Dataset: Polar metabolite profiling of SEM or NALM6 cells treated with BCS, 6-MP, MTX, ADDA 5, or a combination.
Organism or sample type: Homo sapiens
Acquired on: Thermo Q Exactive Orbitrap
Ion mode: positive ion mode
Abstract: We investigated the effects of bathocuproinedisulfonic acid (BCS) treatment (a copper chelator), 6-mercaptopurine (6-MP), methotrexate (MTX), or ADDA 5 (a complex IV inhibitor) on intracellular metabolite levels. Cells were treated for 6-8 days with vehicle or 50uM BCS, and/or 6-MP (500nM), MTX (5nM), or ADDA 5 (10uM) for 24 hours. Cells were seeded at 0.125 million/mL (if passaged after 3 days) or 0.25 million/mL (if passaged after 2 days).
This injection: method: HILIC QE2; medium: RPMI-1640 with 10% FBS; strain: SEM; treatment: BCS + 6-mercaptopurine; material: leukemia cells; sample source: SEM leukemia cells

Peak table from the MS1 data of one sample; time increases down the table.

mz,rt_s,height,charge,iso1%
327.103,471,2.8e5,-,-
308.097,471,2.7e5,-,-
165.088,471,2.6e5,-,-
334.053,471,2.6e5,-,-
289.103,471,2.6e5,-,-
280.102,471,2.5e5,-,-
345.092,471,2.5e5,-,-
400.097,471,2.5e5,-,-
194.085,471,2.2e5,-,-
140.034,471,2.2e5,-,-
227.066,471,2.1e5,-,-
336.092,471,2.0e5,-,-
170.045,471,2.0e5,-,-
135.080,471,2.0e5,-,-
181.061,471,1.9e5,-,-
392.118,471,1.7e5,-,-
374.069,471,1.6e5,-,-
163.133,471,1.4e5,-,-
317.047,471,1.4e5,-,-
254.066,471,1.4e5,-,-
160.024,471,1.4e5,-,-
127.039,471,1.4e5,-,-
296.072,471,1.4e5,-,-
216.048,471,1.3e5,-,-
786.599,471,1.3e5,-,-
238.092,471,1.3e5,-,-
378.102,471,1.3e5,-,-
191.164,471,1.3e5,-,-
189.051,471,1.2e5,-,-
182.045,471,1.2e5,-,-
174.076,472,4.3e5,-,-
236.014,472,3.1e5,-,-
379.086,472,2.3e5,-,-
393.113,472,1.9e5,-,-
329.097,472,1.8e5,-,-
401.068,472,1.8e5,-,-
143.056,472,1.6e5,-,-
360.092,472,1.6e5,-,-
352.320,472,1.2e5,-,-
163.098,475,1.1e6,-,-
142.097,475,1.1e6,-,-
124.092,475,8.1e5,-,-
196.119,475,6.5e5,-,-
138.103,475,4.5e5,-,-
139.098,475,4.4e5,-,-
165.113,475,4.2e5,-,-
181.108,475,2.3e5,-,-
126.093,475,2.3e5,-,-
208.119,475,1.4e5,-,-
164.093,475,1.3e5,-,-
130.061,475,1.2e5,-,-
117.066,477,2.7e5,-,-
75.055,477,2.4e5,-,-
95.060,477,2.1e5,-,-
144.077,477,2.0e5,-,-
167.129,477,1.5e5,-,-
166.053,478,7.4e5,-,-
284.069,478,4.6e5,-,-
363.089,478,2.2e5,-,-
110.071,480,1.2e6,-,-
123.079,480,1.1e6,-,-
99.055,480,1.0e6,-,-
153.113,480,9.4e5,-,-
111.066,480,6.1e5,-,-
87.055,480,5.8e5,-,-
114.066,480,5.7e5,-,-
113.071,480,5.2e5,-,-
97.063,480,4.6e5,-,-
130.097,480,4.5e5,-,-
112.051,480,4.4e5,-,-
99.068,480,3.4e5,-,-
128.082,480,2.8e5,-,-
109.076,480,2.6e5,-,-
84.056,480,2.6e5,-,-
82.053,480,2.6e5,-,-
96.056,480,2.4e5,-,-
96.068,480,1.9e5,-,-
116.082,480,1.7e5,-,-
107.060,480,1.7e5,-,-
149.095,480,1.5e5,-,-
194.140,480,1.4e5,-,-
88.022,480,1.4e5,-,-
151.098,481,1.2e6,1,8
183.088,481,1.8e5,-,-
172.072,481,1.7e5,-,-
142.061,481,1.4e5,-,-
73.076,481,1.3e5,-,-
178.109,483,1.1e6,-,-
167.093,483,9.4e5,-,-
149.082,483,8.5e5,-,-
125.082,483,7.4e5,-,-
138.066,483,5.9e5,-,-
161.082,483,5.1e5,-,-
136.087,483,4.7e5,-,-
124.083,483,4.3e5,-,-
124.093,483,4.3e5,-,-
202.109,483,4.2e5,-,-
197.103,483,3.3e5,-,-
192.124,483,2.8e5,-,-
150.102,483,2.6e5,-,-
